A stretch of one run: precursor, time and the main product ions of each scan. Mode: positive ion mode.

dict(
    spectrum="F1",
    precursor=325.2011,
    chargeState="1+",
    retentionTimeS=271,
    mz=[107.0858, 109.1016, 111.0808, 119.0858, 121.1013, 123.0805, 125.0962, 133.1008, 135.0802, 135.1167, 137.0959, 145.1008, 149.0960, 151.0752, 151.1115, 153.0907, 155.1063, 163.1115, 165.0911, 173.1172, 179.1064, 191.1062, 193.1222, 209.1165, 261.1842, 289.1799, 307.1916, 325.1981],
    h=[147, 298, 123, 270, 210, 217, 179, 201, 140, 228, 262, 164, 202, 723, 133, 123, 238, 315, 156, 182, 685, 188, 1000, 119, 188, 341, 158, 264]
)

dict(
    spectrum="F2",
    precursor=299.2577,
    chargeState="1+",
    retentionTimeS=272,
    mz=[105.0702, 107.0859, 109.1014, 111.1171, 119.0856, 121.1014, 123.1169, 125.0961, 125.1324, 133.1012, 135.1167, 137.0960, 137.1326, 147.1166, 149.1323, 151.1117, 161.1324, 163.1479, 165.1272, 175.1481, 179.1427, 189.1120, 189.1636, 193.1587, 207.1741, 235.1690, 245.2261, 263.2362],
    h=[301, 605, 812, 825, 521, 520, 504, 1000, 191, 738, 488, 286, 230, 643, 458, 323, 611, 445, 327, 529, 277, 408, 362, 208, 185, 193, 962, 479]
)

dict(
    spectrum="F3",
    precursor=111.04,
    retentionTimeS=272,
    mz=[102.1016, 104.9458, 106.0705],
    h=[901, 982, 1000]
)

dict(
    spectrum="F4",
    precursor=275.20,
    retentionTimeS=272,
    mz=[105.0702, 107.0857, 109.1015, 117.0701, 119.0857, 121.1015, 131.0856, 133.1012, 135.0804, 135.1171, 145.1011, 147.1168, 149.0961, 157.1012, 159.1165, 161.1322, 163.1112, 171.1169, 173.1321, 175.1116, 183.1170, 187.1113, 197.1323, 199.1114, 229.1947, 239.1784, 257.1901, 275.2003],
    h=[338, 122, 71, 81, 343, 94, 178, 450, 57, 98, 240, 377, 112, 77, 147, 104, 60, 85, 115, 57, 56, 56, 65, 118, 56, 92, 168, 1000]
)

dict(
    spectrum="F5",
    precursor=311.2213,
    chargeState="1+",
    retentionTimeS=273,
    mz=[105.0702, 107.0858, 109.0650, 109.1015, 111.0807, 119.0856, 121.1013, 123.0807, 125.0961, 127.1117, 133.1012, 135.1167, 137.0960, 139.1116, 145.1008, 147.1167, 149.0959, 149.1323, 151.1115, 155.1064, 159.1167, 163.1115, 165.1269, 181.1225, 247.2050, 257.1894, 275.2000, 293.2105],
    h=[145, 258, 1000, 263, 133, 236, 227, 146, 350, 266, 307, 166, 194, 122, 131, 222, 195, 111, 189, 339, 120, 188, 139, 118, 183, 115, 487, 450]
)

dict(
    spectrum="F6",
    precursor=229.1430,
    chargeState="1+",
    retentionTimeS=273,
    mz=[109.1015, 111.0808, 113.0600, 119.0858, 123.1167, 137.0960, 155.1065, 173.1172, 229.1424],
    h=[1000, 37, 153, 89, 32, 78, 152, 214, 427]
)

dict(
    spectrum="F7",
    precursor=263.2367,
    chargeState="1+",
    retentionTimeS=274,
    mz=[105.0702, 107.0857, 109.1015, 113.0963, 119.0857, 121.1014, 123.1170, 127.1116, 133.1013, 135.1168, 137.1323, 147.1168, 149.1324, 151.1480, 161.1324, 163.1481, 165.1638, 175.1479, 177.1637, 179.1794, 189.1639, 191.1788, 203.1799, 205.1951, 217.1943, 219.2103, 245.2261, 263.2367],
    h=[173, 179, 556, 41, 225, 282, 308, 39, 330, 239, 159, 269, 254, 98, 288, 207, 147, 202, 68, 80, 141, 38, 65, 47, 42, 74, 965, 1000]
)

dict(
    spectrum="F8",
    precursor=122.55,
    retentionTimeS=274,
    mz=[100.0249, 116.9663],
    h=[1000, 828]
)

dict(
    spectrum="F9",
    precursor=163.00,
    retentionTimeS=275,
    mz=[105.0338, 107.0859, 116.9664, 139.9820],
    h=[414, 35, 273, 1000]
)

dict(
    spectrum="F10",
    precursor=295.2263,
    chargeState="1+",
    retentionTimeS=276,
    mz=[105.0702, 107.0858, 109.1015, 111.0807, 119.0858, 121.1013, 125.0961, 131.0856, 133.1013, 135.1168, 137.0960, 139.1119, 145.1012, 147.1167, 149.1320, 151.1116, 161.1322, 163.1116, 165.1275, 175.1110, 179.1426, 193.1223, 221.1174, 231.2104, 241.1950, 249.2218, 259.2051, 277.2157],
    h=[250, 517, 491, 255, 447, 615, 357, 175, 498, 484, 589, 283, 260, 379, 327, 963, 345, 532, 249, 189, 230, 248, 370, 189, 215, 162, 399, 1000]
)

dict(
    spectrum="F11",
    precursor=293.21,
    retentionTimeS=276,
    mz=[105.0702, 107.0858, 109.0651, 109.1013, 119.0857, 121.1013, 123.0804, 125.0961, 131.0854, 133.1012, 135.1167, 137.0961, 145.1010, 147.1169, 149.0960, 149.1320, 151.1115, 159.1165, 163.1116, 165.1270, 173.1326, 177.1267, 217.0750, 223.1326, 247.2048, 257.1890, 275.2001, 293.2099],
    h=[376, 721, 191, 309, 379, 416, 215, 413, 288, 488, 315, 774, 314, 353, 512, 253, 567, 311, 574, 205, 159, 224, 191, 378, 199, 217, 946, 1000]
)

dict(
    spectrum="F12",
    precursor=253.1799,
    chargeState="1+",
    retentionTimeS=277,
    mz=[105.0703, 107.0858, 109.0650, 109.1015, 111.0807, 119.0857, 121.1013, 123.0805, 123.1169, 125.0962, 131.0854, 133.1009, 135.1168, 137.0961, 145.1010, 147.1168, 149.0966, 149.1323, 151.1118, 161.1324, 175.1476, 179.1424, 189.1636, 199.1481, 207.1741, 217.1942, 235.1690, 253.1801],
    h=[229, 778, 1000, 504, 192, 655, 462, 162, 116, 143, 126, 448, 241, 217, 114, 205, 110, 149, 193, 147, 176, 195, 194, 221, 144, 159, 526, 121]
)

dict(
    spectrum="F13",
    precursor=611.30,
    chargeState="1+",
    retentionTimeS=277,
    mz=[125.0962, 175.0963, 189.1118, 197.0782, 211.0938, 213.1117, 227.1273, 249.1095, 401.2164, 423.1976, 437.2138, 611.3012],
    h=[27, 16, 36, 119, 275, 60, 105, 17, 18, 508, 271, 1000]
)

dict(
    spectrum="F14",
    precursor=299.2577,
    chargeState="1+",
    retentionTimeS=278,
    mz=[105.0702, 107.0859, 109.1013, 111.1171, 119.0858, 121.1013, 123.0804, 123.1169, 125.0962, 125.1325, 133.1012, 135.1168, 137.0959, 137.1324, 139.1115, 147.1166, 149.1324, 151.1115, 161.1323, 163.1477, 165.1270, 175.1477, 179.1427, 189.1639, 193.1582, 245.2260, 263.2363, 268.2634],
    h=[244, 420, 750, 735, 417, 466, 146, 422, 213, 207, 695, 355, 238, 159, 156, 660, 437, 285, 506, 408, 300, 408, 296, 245, 194, 1000, 431, 346]
)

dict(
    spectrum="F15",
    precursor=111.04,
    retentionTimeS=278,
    mz=[102.9567],
    h=[1000]
)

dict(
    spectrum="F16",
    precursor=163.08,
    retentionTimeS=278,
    mz=[105.0338, 116.9664, 139.9821],
    h=[469, 259, 1000]
)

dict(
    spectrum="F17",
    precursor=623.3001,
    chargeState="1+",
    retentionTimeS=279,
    mz=[123.0799, 125.0956, 189.1113, 209.0782, 211.0938, 227.1276, 435.1982, 437.2140, 623.3004],
    h=[17, 24, 29, 304, 132, 80, 362, 273, 1000]
)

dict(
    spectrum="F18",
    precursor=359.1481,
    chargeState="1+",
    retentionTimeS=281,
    mz=[105.0338, 121.0286, 163.0752, 179.0701],
    h=[528, 780, 827, 1000]
)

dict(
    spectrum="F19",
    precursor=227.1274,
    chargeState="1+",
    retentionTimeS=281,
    mz=[107.0858, 109.1014, 111.0810, 111.1170, 119.0853, 121.1013, 123.0804, 125.0963, 127.1117, 133.1009, 135.0804, 135.1167, 139.1117, 141.0910, 145.1003, 149.1324, 151.1118, 153.0903, 153.1275, 163.1114, 171.1008, 173.1315, 181.1216, 189.1118, 191.1426, 191.1794, 209.1529, 227.1268],
    h=[515, 544, 126, 80, 107, 331, 198, 515, 166, 115, 430, 399, 125, 228, 114, 180, 237, 115, 131, 252, 89, 82, 98, 331, 87, 146, 170, 1000]
)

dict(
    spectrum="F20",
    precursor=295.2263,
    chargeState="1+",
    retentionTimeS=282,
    mz=[105.0701, 107.0858, 109.1015, 111.0808, 113.0965, 119.0856, 121.1013, 123.1172, 125.0962, 131.0854, 133.0648, 133.1012, 135.1168, 137.0958, 139.1118, 145.1011, 147.1167, 149.0961, 149.1324, 151.1116, 161.1322, 163.1117, 165.1273, 179.1430, 249.2211, 259.2050, 277.2157, 295.2261],
    h=[185, 316, 285, 90, 144, 193, 295, 103, 252, 96, 112, 264, 267, 129, 97, 108, 219, 94, 159, 489, 214, 168, 281, 184, 90, 147, 1000, 532]
)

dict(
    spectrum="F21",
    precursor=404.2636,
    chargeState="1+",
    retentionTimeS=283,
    mz=[107.0860, 109.1015, 125.0962, 135.0807, 143.1063, 153.0908, 171.1012, 189.1120, 199.1322, 227.1274, 245.1384, 277.1804, 277.2159, 295.1898, 345.1141, 363.1248, 369.2270, 381.1349, 387.2371],
    h=[83, 46, 450, 77, 99, 101, 243, 1000, 45, 299, 61, 45, 42, 49, 45, 76, 845, 42, 159]
)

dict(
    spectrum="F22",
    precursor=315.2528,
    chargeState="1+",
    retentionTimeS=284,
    mz=[105.0703, 107.0858, 109.1015, 113.0964, 119.0859, 121.1012, 123.1170, 125.0963, 131.0856, 133.1012, 135.1167, 137.0961, 137.1324, 139.1119, 145.1011, 147.1168, 149.0598, 149.0964, 149.1326, 155.1065, 161.1323, 163.1480, 165.1271, 173.1321, 181.1586, 243.2105, 261.2212, 279.2314],
    h=[135, 319, 1000, 457, 183, 388, 319, 194, 183, 390, 285, 189, 193, 125, 130, 401, 301, 180, 300, 189, 140, 155, 120, 185, 121, 241, 293, 693]
)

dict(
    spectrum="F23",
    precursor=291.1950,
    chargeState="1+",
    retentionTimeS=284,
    mz=[105.0702, 107.0494, 107.0860, 109.0650, 109.1015, 119.0857, 121.1013, 125.0965, 131.0855, 135.0805, 135.1169, 137.0960, 145.1010, 147.0804, 161.0964, 163.1115, 165.0911, 171.1167, 173.0958, 179.1065, 189.1273, 191.1065, 193.1221, 207.1379, 245.1896, 255.1734, 273.1847, 291.1946],
    h=[95, 119, 157, 81, 227, 130, 97, 81, 97, 115, 92, 317, 159, 135, 79, 321, 172, 105, 135, 196, 195, 106, 112, 581, 425, 104, 326, 1000]
)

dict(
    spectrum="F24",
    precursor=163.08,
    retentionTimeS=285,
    mz=[105.0338, 116.9664, 139.9821],
    h=[1000, 245, 993]
)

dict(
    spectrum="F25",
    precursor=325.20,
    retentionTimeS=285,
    mz=[107.0860, 109.1015, 111.0808, 113.0963, 119.0859, 121.1014, 123.0804, 123.1169, 125.0962, 133.1012, 135.0806, 135.1168, 137.0961, 141.0908, 145.1009, 147.1168, 149.0962, 151.1115, 153.0911, 155.1065, 163.1115, 171.1011, 173.1328, 189.1120, 261.1837, 279.2152, 289.1795, 307.1901],
    h=[223, 1000, 62, 71, 213, 244, 97, 69, 406, 100, 69, 212, 395, 71, 105, 60, 80, 96, 110, 325, 191, 66, 67, 122, 56, 75, 92, 65]
)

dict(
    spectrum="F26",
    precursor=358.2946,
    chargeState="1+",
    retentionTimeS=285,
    mz=[102.0553, 105.0337, 105.0702, 107.0859, 109.1015, 112.0761, 119.0857, 121.1014, 123.0805, 123.1169, 125.0961, 133.1011, 135.1164, 137.0957, 137.1323, 143.1064, 147.1169, 153.0909, 161.0595, 245.2259, 250.2526, 262.2527, 263.2373, 268.2632, 280.2632, 298.2737, 340.2846, 358.2960],
    h=[82, 39, 45, 89, 136, 40, 72, 128, 50, 72, 157, 89, 72, 36, 39, 39, 54, 42, 59, 37, 130, 255, 35, 59, 1000, 478, 112, 40]
)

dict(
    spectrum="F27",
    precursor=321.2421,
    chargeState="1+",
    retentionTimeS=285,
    mz=[105.0704, 107.0859, 109.0651, 109.1015, 119.0857, 125.0963, 131.0855, 133.1010, 135.1168, 145.1011, 147.1170, 149.1328, 161.1320, 163.1479, 165.1273, 173.1320, 177.1274, 179.1431, 187.1478, 205.1584, 237.1483, 243.2110, 245.0694, 261.2212, 263.0807, 285.2206, 303.2312, 321.2421],
    h=[129, 228, 234, 202, 152, 276, 131, 154, 161, 112, 134, 114, 104, 100, 1000, 115, 181, 101, 117, 182, 387, 102, 210, 736, 117, 102, 593, 673]
)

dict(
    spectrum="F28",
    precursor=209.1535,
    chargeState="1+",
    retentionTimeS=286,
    mz=[105.0701, 107.0858, 109.0652, 109.1014, 111.0808, 119.0855, 121.1013, 123.0804, 123.1168, 125.0962, 131.0852, 133.1009, 135.1165, 139.1116, 145.1014, 149.0598, 149.0963, 149.1317, 151.1115, 153.0909, 163.1115, 163.1480, 167.1427, 173.1324, 191.1069, 191.1425, 191.1795, 209.1535],
    h=[59, 339, 159, 251, 127, 134, 288, 345, 139, 118, 126, 185, 339, 62, 138, 128, 113, 214, 336, 142, 122, 131, 68, 172, 141, 195, 249, 1000]
)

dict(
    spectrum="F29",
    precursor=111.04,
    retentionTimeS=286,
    mz=[111.0443, 111.0807, 111.0920],
    h=[384, 1000, 166]
)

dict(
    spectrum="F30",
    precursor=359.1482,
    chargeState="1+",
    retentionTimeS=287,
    mz=[105.0338, 121.0286, 163.0753, 179.0701],
    h=[659, 839, 935, 1000]
)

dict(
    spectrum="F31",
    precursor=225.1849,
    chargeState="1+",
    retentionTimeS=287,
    mz=[105.0337, 105.0701, 107.0859, 109.0651, 109.1014, 111.0806, 119.0857, 121.1012, 123.0805, 123.1170, 125.0963, 127.1117, 133.1010, 137.0960, 137.1322, 139.1107, 147.1164, 149.0958, 149.1325, 151.1119, 161.1319, 165.0909, 165.1266, 179.1792, 189.1635, 207.1385, 207.1745, 225.1849],
    h=[160, 143, 188, 59, 1000, 162, 348, 203, 64, 506, 47, 122, 328, 150, 49, 32, 240, 113, 38, 61, 35, 67, 42, 225, 260, 190, 136, 124]
)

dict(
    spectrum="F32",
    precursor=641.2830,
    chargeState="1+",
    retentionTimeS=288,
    mz=[125.0961, 189.1120, 199.1478, 227.1275, 245.0692, 263.0798, 301.0957, 397.1529, 415.1632, 453.1791, 471.1891, 521.2357, 581.2546, 641.2772],
    h=[47, 57, 46, 1000, 214, 127, 107, 143, 75, 692, 180, 41, 46, 114]
)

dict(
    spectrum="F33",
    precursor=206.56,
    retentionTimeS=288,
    mz=[105.0338, 106.0370, 179.0013, 197.0119],
    h=[1000, 42, 176, 557]
)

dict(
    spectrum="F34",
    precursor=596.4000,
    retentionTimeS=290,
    mz=[105.0341, 109.1014, 125.0964, 149.0595, 165.9710, 192.8106, 207.9803, 211.9764, 212.9789, 218.1257, 229.1454, 229.9871, 252.0070, 262.0501, 270.0173, 282.0177, 334.2350, 389.8848],
    h=[199, 35, 51, 150, 57, 31, 44, 1000, 32, 36, 33, 802, 585, 150, 43, 272, 36, 37]
)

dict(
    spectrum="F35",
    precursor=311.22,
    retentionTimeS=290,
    mz=[105.0702, 107.0857, 109.0650, 109.1014, 111.0806, 119.0857, 121.1012, 123.0805, 125.0958, 131.0858, 133.1013, 135.1168, 137.0960, 141.0910, 145.1013, 147.1167, 149.0959, 151.1119, 155.1066, 163.1117, 177.1274, 183.1378, 191.1427, 229.1947, 247.2055, 257.1891, 275.2001, 293.2103],
    h=[127, 275, 125, 404, 146, 254, 235, 319, 228, 130, 396, 264, 1000, 316, 130, 220, 169, 360, 624, 142, 159, 119, 132, 143, 186, 125, 613, 760]
)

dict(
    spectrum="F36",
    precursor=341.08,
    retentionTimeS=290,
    mz=[105.0338, 148.9889, 149.0596, 150.0630, 180.9783, 210.9890, 218.9940, 237.0046, 263.0201, 281.0306, 282.0295],
    h=[1000, 73, 866, 33, 31, 79, 74, 166, 153, 248, 35]
)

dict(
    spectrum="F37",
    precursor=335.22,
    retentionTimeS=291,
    mz=[105.0338, 106.0371, 149.0597, 150.0630, 151.0651, 152.0675, 179.0013, 197.0120, 198.0153, 215.0224, 267.0536, 268.0570, 285.0638, 335.2187],
    h=[1000, 295, 829, 408, 111, 41, 67, 289, 88, 71, 124, 71, 31, 38]
)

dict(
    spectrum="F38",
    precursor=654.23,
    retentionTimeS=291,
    mz=[337.1042, 338.1077, 339.1103, 340.1128],
    h=[562, 989, 1000, 512]
)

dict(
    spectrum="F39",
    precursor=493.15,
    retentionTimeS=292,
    mz=[105.0339, 106.0372, 107.0859, 125.0963, 133.1014, 149.0597, 150.0630, 197.0117, 201.0048, 267.0544, 271.0467, 275.0738, 334.0961, 335.0990, 336.0933, 371.0792, 372.0827, 373.0843, 375.0717, 475.1058, 476.1105, 477.1113, 478.1124, 479.0991],
    h=[901, 179, 31, 35, 38, 1000, 275, 58, 43, 47, 53, 41, 40, 143, 232, 77, 69, 56, 129, 165, 232, 204, 106, 330]
)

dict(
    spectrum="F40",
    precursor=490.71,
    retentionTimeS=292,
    mz=[105.0338, 149.0597, 179.0014, 197.0121, 267.0537, 273.0774, 285.0648, 327.0517, 334.0958, 345.0645, 371.0799, 389.0905, 475.1060],
    h=[782, 1000, 39, 88, 119, 34, 34, 38, 636, 58, 289, 47, 843]
)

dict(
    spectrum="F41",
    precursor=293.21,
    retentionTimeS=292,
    mz=[105.0704, 107.0860, 109.0652, 109.1014, 111.0808, 119.0857, 121.1013, 123.0806, 125.0960, 131.0854, 133.1014, 135.0806, 137.0958, 145.1011, 147.1165, 149.0961, 151.1117, 155.1066, 159.1163, 163.1119, 165.1277, 177.1276, 191.1429, 223.1332, 247.2056, 257.1898, 275.2003, 293.2108],
    h=[87, 106, 79, 144, 64, 111, 88, 98, 89, 90, 97, 63, 137, 100, 80, 124, 1000, 130, 87, 140, 73, 127, 59, 87, 71, 70, 209, 468]
)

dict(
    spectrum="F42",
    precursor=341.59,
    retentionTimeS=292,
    mz=[105.0339, 149.0597, 150.9840, 212.9846, 220.9897, 238.9999, 265.0155, 283.0260],
    h=[1000, 775, 67, 72, 77, 158, 144, 260]
)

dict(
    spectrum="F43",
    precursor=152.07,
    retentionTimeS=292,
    mz=[105.0339, 106.0372, 107.0392, 108.0415, 152.0677],
    h=[55, 232, 90, 222, 1000]
)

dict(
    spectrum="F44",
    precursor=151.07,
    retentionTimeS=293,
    mz=[105.0338, 106.0371, 107.0395, 107.0858],
    h=[726, 591, 1000, 58]
)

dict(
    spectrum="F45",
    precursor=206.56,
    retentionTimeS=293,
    mz=[105.0338, 179.0014, 197.0120],
    h=[1000, 186, 457]
)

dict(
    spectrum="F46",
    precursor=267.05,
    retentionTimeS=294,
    mz=[105.0338, 107.0858, 109.1017, 123.0803, 149.0597, 153.9922, 164.9957, 167.1425, 179.0012, 197.0120, 214.9863, 215.0224, 221.1902, 225.1846, 226.9844, 249.1846, 267.0536],
    h=[157, 36, 38, 35, 33, 35, 31, 33, 217, 1000, 58, 362, 34, 48, 32, 47, 125]
)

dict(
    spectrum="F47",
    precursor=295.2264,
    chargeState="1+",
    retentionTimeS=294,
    mz=[105.0702, 107.0858, 109.1014, 119.0857, 121.1013, 123.0806, 123.1170, 125.0963, 131.0856, 133.1012, 135.1168, 137.0960, 139.1116, 141.1273, 147.1168, 149.1326, 151.1116, 161.1325, 165.1274, 175.1483, 179.1430, 193.1223, 193.1586, 231.2105, 249.2210, 259.2051, 277.2159, 295.2262],
    h=[298, 459, 420, 549, 406, 116, 265, 430, 122, 522, 302, 232, 120, 723, 322, 256, 278, 374, 169, 160, 305, 466, 134, 490, 814, 230, 1000, 274]
)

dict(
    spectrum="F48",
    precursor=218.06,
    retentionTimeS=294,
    mz=[105.0338, 106.0371, 179.0013, 197.0120, 215.0225],
    h=[1000, 31, 115, 487, 168]
)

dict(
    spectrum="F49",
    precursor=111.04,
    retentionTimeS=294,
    mz=[111.0444, 111.0807, 111.0921, 111.1165],
    h=[334, 1000, 217, 36]
)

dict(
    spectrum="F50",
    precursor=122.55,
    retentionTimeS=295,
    mz=[100.0248, 105.0339, 105.0699, 116.9661],
    h=[1000, 997, 318, 291]
)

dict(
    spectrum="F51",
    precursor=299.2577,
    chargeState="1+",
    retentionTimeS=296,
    mz=[105.0702, 107.0858, 109.1015, 111.0808, 111.1171, 119.0857, 121.1014, 123.0806, 123.1170, 133.1012, 135.1166, 137.0960, 137.1324, 141.1273, 147.1166, 149.1324, 151.1116, 151.1481, 155.1428, 161.1325, 163.1479, 165.1273, 175.1481, 179.1431, 189.1636, 245.2260, 253.2523, 263.2365],
    h=[185, 363, 1000, 161, 541, 367, 358, 138, 725, 606, 290, 189, 413, 674, 492, 245, 230, 160, 763, 398, 247, 227, 298, 145, 175, 658, 192, 291]
)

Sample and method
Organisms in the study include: Homo sapiens, Felis catus
Mass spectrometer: qExactive
Study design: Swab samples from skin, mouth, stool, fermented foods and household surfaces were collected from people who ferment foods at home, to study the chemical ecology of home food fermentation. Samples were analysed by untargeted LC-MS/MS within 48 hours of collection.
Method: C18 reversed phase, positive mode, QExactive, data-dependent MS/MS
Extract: 70% methanol swab extract
Title: Fermentation Festival Samples GNPS
